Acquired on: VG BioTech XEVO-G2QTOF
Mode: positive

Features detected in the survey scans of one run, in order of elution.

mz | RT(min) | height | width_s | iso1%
283.263 | 10.79 | 7.7e2 | 1 | -
1215.514 | 10.80 | 8.2e2 | 2 | 28
1215.493 | 10.80 | 6.7e2 | 2 | 34
1214.503 | 10.81 | 1.8e3 | 3 | -
623.287 | 10.81 | 9.0e2 | 2 | -
639.432 | 10.82 | 6.3e2 | 4 | -
263.238 | 10.86 | 7.2e2 | 2 | 16
153.127 | 10.86 | 7.1e2 | 2 | -
112.017 | 10.86 | 7.3e2 | 2 | -
570.594 | 10.86 | 6.3e2 | 0 | -
280.262 | 10.86 | 1.3e3 | 2 | -
149.932 | 10.87 | 7.4e2 | 1 | -
255.232 | 10.87 | 5.9e2 | 1 | -
599.625 | 10.88 | 7.8e2 | 3 | -
621.278 | 10.88 | 1.3e3 | 2 | -
459.300 | 10.89 | 6.0e2 | 1 | -
255.229 | 10.89 | 5.8e2 | 3 | -
598.627 | 10.89 | 1.9e3 | 3 | 46
622.282 | 10.89 | 1.0e3 | 1 | -
268.271 | 10.90 | 1.1e3 | 7 | -
249.257 | 10.90 | 7.2e2 | 6 | -
640.279 | 10.90 | 6.7e2 | 2 | -
255.232 | 10.90 | 6.4e2 | 5 | -
606.244 | 10.90 | 1.8e3 | 2 | -
280.263 | 10.90 | 6.1e2 | 2 | -
639.279 | 10.90 | 1.7e3 | 3 | -
653.448 | 10.93 | 1.6e3 | 3 | 37
144.980 | 10.93 | 7.1e2 | 2 | -
281.247 | 10.93 | 1.2e3 | 5 | -
279.232 | 10.93 | 8.9e2 | 4 | 22
459.305 | 10.93 | 6.7e2 | 3 | -
526.426 | 10.93 | 6.1e2 | 2 | -
620.260 | 10.93 | 1.3e3 | 3 | -
377.325 | 10.93 | 9.6e2 | 8 | -
570.462 | 10.94 | 6.3e2 | 4 | -
482.396 | 10.94 | 6.0e2 | 0 | -
110.019 | 10.94 | 5.9e2 | 4 | -
609.272 | 10.94 | 2.1e3 | 3 | 39
618.423 | 10.94 | 9.4e2 | 2 | 30
615.406 | 10.94 | 1.4e3 | 1 | -
633.414 | 10.94 | 1.3e3 | 2 | 53
167.106 | 10.94 | 6.2e2 | 1 | -
317.211 | 10.94 | 1.1e3 | 2 | -
149.021 | 10.94 | 8.4e2 | 1 | -
421.354 | 10.94 | 6.5e2 | 1 | 34
616.411 | 10.94 | 2.0e3 | 2 | -
626.668 | 10.95 | 1.1e3 | 1 | -
300.287 | 10.95 | 5.8e2 | 1 | -
547.360 | 10.95 | 6.4e2 | 2 | -
167.107 | 10.95 | 6.3e2 | 2 | -
381.248 | 10.96 | 6.6e2 | 1 | -
482.405 | 10.96 | 6.3e2 | 1 | -
616.409 | 10.96 | 1.3e3 | 1 | -
284.266 | 10.96 | 1.2e3 | 5 | -
459.309 | 10.97 | 7.2e2 | 3 | -
671.281 | 10.97 | 6.3e2 | 1 | -
607.260 | 10.97 | 1.5e3 | 2 | -
503.332 | 10.98 | 7.1e2 | 1 | -
415.282 | 10.98 | 6.9e2 | 1 | -
653.258 | 10.98 | 1.2e3 | 1 | 50
622.262 | 10.98 | 7.8e2 | 2 | -
654.287 | 10.98 | 1.5e3 | 1 | -
459.305 | 10.98 | 7.1e2 | 1 | 26
482.405 | 10.98 | 6.3e2 | 1 | -
503.340 | 10.99 | 7.0e2 | 1 | -
622.272 | 10.99 | 1.8e3 | 2 | -
638.289 | 10.99 | 8.1e2 | 1 | -
653.269 | 11.00 | 1.9e3 | 2 | -
149.023 | 11.00 | 9.6e2 | 7 | -
171.148 | 11.00 | 7.8e2 | 9 | -
794.247 | 11.01 | 1.5e3 | 3 | 31
777.255 | 11.01 | 1.2e3 | 1 | -
777.247 | 11.01 | 1.3e3 | 2 | 52
731.132 | 11.02 | 7.6e2 | 1 | -
693.172 | 11.02 | 7.4e2 | 2 | -
623.272 | 11.03 | 5.9e2 | 2 | -
281.247 | 11.03 | 1.7e3 | 7 | -
654.312 | 11.03 | 8.8e2 | 1 | -
225.168 | 11.04 | 8.9e2 | 3 | -
85.076 | 11.04 | 2.1e3 | 14 | -
620.266 | 11.04 | 1.5e3 | 4 | -
607.257 | 11.05 | 8.6e2 | 1 | -
413.359 | 11.05 | 6.9e2 | 2 | -
339.345 | 11.05 | 1.4e3 | 3 | -
669.290 | 11.05 | 7.0e2 | 2 | -
794.241 | 11.05 | 5.8e2 | 1 | -
225.168 | 11.06 | 8.3e2 | 1 | -
607.259 | 11.07 | 6.8e2 | 1 | -
599.411 | 11.07 | 8.6e2 | 1 | 55
226.180 | 11.07 | 6.8e2 | 3 | -
270.279 | 11.08 | 2.0e3 | 2 | 21
626.270 | 11.08 | 1.0e3 | 2 | -
654.290 | 11.08 | 8.3e2 | 1 | -
667.270 | 11.08 | 5.8e2 | 1 | -
1240.528 | 11.09 | 9.0e2 | 1 | -
1257.527 | 11.09 | 7.2e2 | 3 | -
1280.476 | 11.09 | 6.2e2 | 1 | -
670.261 | 11.09 | 1.2e3 | 1 | -
638.270 | 11.09 | 7.8e2 | 2 | -
655.274 | 11.10 | 7.4e2 | 1 | -
